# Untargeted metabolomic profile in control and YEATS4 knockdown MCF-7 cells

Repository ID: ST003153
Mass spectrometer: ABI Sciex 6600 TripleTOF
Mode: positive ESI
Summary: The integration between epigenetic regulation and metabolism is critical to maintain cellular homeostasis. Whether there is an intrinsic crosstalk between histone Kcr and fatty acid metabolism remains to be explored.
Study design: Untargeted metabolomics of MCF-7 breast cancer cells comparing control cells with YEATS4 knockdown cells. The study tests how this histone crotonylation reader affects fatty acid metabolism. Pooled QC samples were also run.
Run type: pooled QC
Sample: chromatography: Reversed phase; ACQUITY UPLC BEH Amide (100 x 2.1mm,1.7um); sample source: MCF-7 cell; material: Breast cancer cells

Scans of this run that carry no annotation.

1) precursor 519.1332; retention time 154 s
519.136 [100]
407.096 [74]
184.078 [35]
136.064 [14]
185.078 [14]
387.080 [14]
497.371 [14]
59.921 [7]
86.097 [7]
125.001 [7]

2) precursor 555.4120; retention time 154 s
184.083 [100]
292.071 [9]
311.033 [9]
407.099 [9]
519.146 [9]
80.950 [4]
82.941 [4]
143.077 [4]
153.111 [4]
154.824 [4]

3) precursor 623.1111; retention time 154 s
623.117 [100]
184.074 [11]
340.988 [7]
395.067 [7]
417.058 [7]
511.070 [7]
527.108 [7]
546.822 [7]
551.099 [7]
568.375 [7]

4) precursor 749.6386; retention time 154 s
184.078 [100]
623.110 [19]
623.542 [19]
82.886 [9]
90.059 [9]
136.064 [9]
148.945 [9]
185.094 [9]
186.995 [9]
191.012 [9]

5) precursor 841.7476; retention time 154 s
184.078 [100]
841.751 [88]
81.117 [15]
125.002 [15]
185.084 [15]
749.663 [15]
823.748 [15]
103.074 [7]
209.907 [7]
216.883 [7]

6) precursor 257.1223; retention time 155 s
125.074 [100]
108.047 [87]
240.097 [64]
149.028 [21]
82.067 [18]
97.033 [14]
126.084 [14]
85.035 [11]
56.051 [7]
57.038 [7]

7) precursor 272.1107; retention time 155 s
136.066 [100]

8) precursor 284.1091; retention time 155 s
136.068 [100]
119.037 [3]
73.028 [2]
148.065 [2]

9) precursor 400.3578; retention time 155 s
85.030 [100]
400.358 [39]
60.080 [11]
341.284 [8]
144.106 [4]
239.248 [4]
57.070 [3]
95.087 [3]

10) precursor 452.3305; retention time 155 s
452.329 [100]
104.108 [41]
136.064 [24]
400.364 [18]
184.080 [17]
240.108 [11]
86.099 [9]
434.327 [9]
125.004 [6]
181.030 [6]

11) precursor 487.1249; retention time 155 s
452.329 [100]
384.096 [93]
151.057 [92]
339.083 [54]
155.035 [41]
185.046 [41]
311.078 [41]
99.055 [27]
136.066 [27]
258.060 [27]

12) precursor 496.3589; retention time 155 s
184.080 [100]
496.362 [3]
86.099 [3]

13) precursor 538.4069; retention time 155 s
184.082 [100]
538.412 [43]
104.113 [33]
283.065 [11]
281.066 [9]
496.362 [9]
520.386 [9]
86.098 [7]
125.004 [5]
136.066 [5]

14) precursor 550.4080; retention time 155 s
550.410 [100]
184.082 [97]
104.108 [70]
532.393 [21]
538.412 [8]
258.125 [3]

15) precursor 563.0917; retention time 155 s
550.397 [100]
395.061 [92]
184.078 [83]
104.110 [43]
319.015 [34]
527.108 [34]
532.403 [26]
283.032 [17]
431.018 [17]
431.120 [17]

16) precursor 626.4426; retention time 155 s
626.444 [100]
104.110 [40]
184.076 [25]
339.309 [6]
443.365 [6]
563.294 [6]
608.432 [6]
119.086 [4]
415.028 [4]
472.900 [4]

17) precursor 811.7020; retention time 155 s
184.080 [100]
811.708 [59]
626.440 [9]
95.916 [2]
104.107 [2]
125.001 [2]
185.086 [2]

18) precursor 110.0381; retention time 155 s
67.045 [100]
93.060 [67]
41.936 [33]
55.892 [33]
56.053 [33]
66.034 [33]
79.965 [33]
81.046 [33]
83.066 [33]
42.967 [29]

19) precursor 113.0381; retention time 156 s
96.010 [100]
70.030 [81]
42.035 [46]
113.036 [24]
40.018 [19]
43.017 [17]
68.014 [14]
95.028 [8]
44.014 [6]
53.004 [6]

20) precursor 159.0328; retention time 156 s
119.038 [100]
110.038 [93]
137.051 [89]
94.043 [35]
55.031 [32]
82.043 [25]
67.029 [24]
92.027 [13]
120.022 [6]
65.015 [6]

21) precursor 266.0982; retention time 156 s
136.064 [100]
266.097 [10]
59.052 [6]
130.166 [6]
45.037 [4]
73.031 [4]
100.080 [4]
179.042 [4]

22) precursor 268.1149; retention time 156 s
136.066 [100]

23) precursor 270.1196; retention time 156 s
136.066 [100]
137.068 [6]
138.068 [3]

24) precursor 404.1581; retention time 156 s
136.066 [100]
268.114 [18]

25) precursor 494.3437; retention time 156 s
184.079 [100]
136.066 [89]
268.109 [21]

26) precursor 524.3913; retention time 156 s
184.078 [100]
524.394 [71]
104.108 [61]
506.375 [13]
185.086 [10]
86.097 [3]
186.083 [3]

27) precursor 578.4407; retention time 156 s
104.108 [100]
184.079 [78]
524.400 [54]
560.415 [18]
506.381 [10]
86.099 [7]
185.088 [7]
341.323 [7]
196.166 [3]
258.109 [3]

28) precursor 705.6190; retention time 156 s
184.079 [100]
705.612 [20]
185.084 [3]

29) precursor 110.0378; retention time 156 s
83.063 [100]
55.034 [50]
56.050 [50]
66.037 [50]
82.049 [50]
93.045 [50]
97.025 [50]
42.036 [43]
51.977 [43]
54.040 [43]

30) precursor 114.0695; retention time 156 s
44.051 [100]
43.030 [9]

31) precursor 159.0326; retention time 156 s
119.040 [100]
137.053 [62]
110.037 [53]
94.043 [29]
82.042 [22]
55.031 [16]
92.026 [10]
67.030 [8]
120.023 [4]
65.016 [3]

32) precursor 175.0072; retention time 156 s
132.048 [100]
130.066 [70]
157.080 [18]
104.050 [14]
44.051 [9]
70.068 [9]
77.041 [9]
158.058 [9]
66.056 [5]
81.048 [5]

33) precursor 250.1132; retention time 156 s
114.070 [100]
44.051 [6]
86.073 [4]

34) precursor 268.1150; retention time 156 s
136.067 [100]

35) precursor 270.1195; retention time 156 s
136.066 [100]
137.069 [6]
138.070 [3]

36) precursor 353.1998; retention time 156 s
136.067 [100]
275.215 [81]
181.015 [55]
159.036 [35]
138.070 [29]
80.948 [23]
137.069 [23]
44.906 [6]
116.035 [6]
119.038 [6]

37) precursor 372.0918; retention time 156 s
136.066 [100]
85.029 [19]
191.023 [13]
119.041 [2]
137.076 [2]
313.253 [2]

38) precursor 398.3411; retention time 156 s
85.031 [100]
398.344 [50]
136.067 [38]
339.262 [15]
60.080 [12]
144.106 [9]
219.222 [9]
57.034 [6]
71.087 [6]
83.088 [6]

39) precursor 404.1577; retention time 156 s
136.066 [100]
268.114 [18]

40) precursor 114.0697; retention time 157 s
44.052 [100]
43.031 [13]

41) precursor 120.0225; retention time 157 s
44.052 [100]
77.041 [75]
58.067 [50]
59.074 [50]
65.015 [50]
86.073 [50]
102.091 [50]
114.070 [50]
42.035 [25]
56.051 [25]

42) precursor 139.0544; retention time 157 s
139.057 [100]
112.046 [58]
119.043 [39]
121.045 [39]
82.042 [33]
94.044 [31]
55.030 [17]
95.046 [14]
96.049 [14]
111.044 [14]

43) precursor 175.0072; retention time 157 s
132.050 [100]
130.068 [96]
77.040 [16]
94.040 [16]
104.054 [16]
105.038 [16]
112.043 [16]
117.056 [16]
119.041 [16]
146.064 [16]

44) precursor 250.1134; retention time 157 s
114.070 [100]
44.051 [6]
86.073 [4]

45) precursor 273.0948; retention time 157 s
137.051 [100]
114.070 [3]

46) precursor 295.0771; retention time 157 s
159.033 [100]
137.051 [67]

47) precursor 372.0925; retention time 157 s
136.064 [100]
85.029 [25]
159.033 [18]
191.025 [6]
137.071 [3]
313.248 [3]

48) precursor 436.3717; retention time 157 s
436.376 [100]
136.064 [33]
125.002 [22]
86.099 [18]
184.081 [14]
85.032 [8]
60.084 [5]
111.120 [5]
191.021 [5]
372.317 [5]

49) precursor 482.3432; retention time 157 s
184.078 [100]
339.301 [55]
341.310 [53]
480.359 [17]
44.051 [11]
292.801 [11]
311.053 [11]
86.101 [6]
103.059 [6]
109.103 [6]

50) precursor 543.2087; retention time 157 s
136.063 [100]
408.146 [72]
390.138 [10]
294.111 [7]
360.132 [7]
137.076 [5]
159.036 [5]
184.078 [5]
276.102 [5]
293.904 [5]

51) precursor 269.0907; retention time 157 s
137.069 [100]
136.067 [84]

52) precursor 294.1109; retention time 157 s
136.067 [100]
137.068 [79]

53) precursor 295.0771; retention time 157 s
159.031 [100]

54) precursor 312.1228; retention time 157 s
136.064 [100]
159.033 [81]
56.032 [4]
69.035 [4]
99.024 [4]
101.044 [4]
141.038 [4]
175.007 [4]
176.000 [4]
188.833 [4]

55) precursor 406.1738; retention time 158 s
136.066 [100]
137.068 [44]
270.122 [16]
268.114 [11]
269.111 [10]
138.073 [10]

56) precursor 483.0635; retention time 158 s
136.067 [100]
311.043 [89]
210.976 [37]
137.071 [28]
269.111 [23]
138.075 [17]
347.017 [17]
184.087 [11]
268.111 [11]
270.126 [11]

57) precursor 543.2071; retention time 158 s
136.066 [100]
408.151 [81]
390.135 [11]
276.102 [10]
270.926 [4]
175.007 [3]
311.038 [3]
350.145 [3]
360.124 [3]
368.997 [3]

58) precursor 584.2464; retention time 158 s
136.064 [100]
268.116 [95]
408.154 [66]
89.062 [21]
390.132 [21]
443.371 [21]
448.115 [21]
584.255 [21]
40.005 [10]
44.050 [10]

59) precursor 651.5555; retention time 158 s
651.555 [100]
524.974 [16]
50.005 [8]
70.078 [8]
72.001 [8]
73.028 [8]
83.077 [8]
91.055 [8]
103.853 [8]
117.000 [8]

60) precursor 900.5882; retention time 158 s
623.527 [100]
651.566 [33]
104.106 [11]
136.928 [11]
138.928 [11]
145.172 [11]
186.818 [11]
201.810 [11]
254.090 [11]
260.011 [11]
